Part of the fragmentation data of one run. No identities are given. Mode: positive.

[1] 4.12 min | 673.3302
# peak_mz,RelativeIntensity
255.1564,11
313.1976,190
331.2088,115
339.1313,12
383.1215,35
581.2833,22
673.3307,999

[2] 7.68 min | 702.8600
# peak_mz,RelativeIntensity
90.9767,600
158.9642,619
226.9517,999
362.9266,93
430.9139,334
498.9014,66
566.8892,55

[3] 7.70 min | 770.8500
# peak_mz,RelativeIntensity
90.9766,484
158.9641,524
226.9516,999
362.9265,139
430.9138,119
498.9010,166
566.8887,69

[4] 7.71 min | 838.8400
# peak_mz,RelativeIntensity
90.9766,355
158.9641,480
226.9516,999
362.9264,162
430.9137,97
566.8886,101

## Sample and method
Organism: Methylobacter tundripaludum
Instrument: Q-Exactive
Preparation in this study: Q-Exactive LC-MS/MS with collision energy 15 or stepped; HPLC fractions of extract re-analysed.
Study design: Non-targeted MS/MS screening of natural products from the methanotroph Methylobacter tundripaludum. Wild type, a knockout mutant and 15N-labelled cultures were analysed, along with chromatographic fractions for structure elucidation.
Project: Methylobacter Natural Product Discovery
Accession: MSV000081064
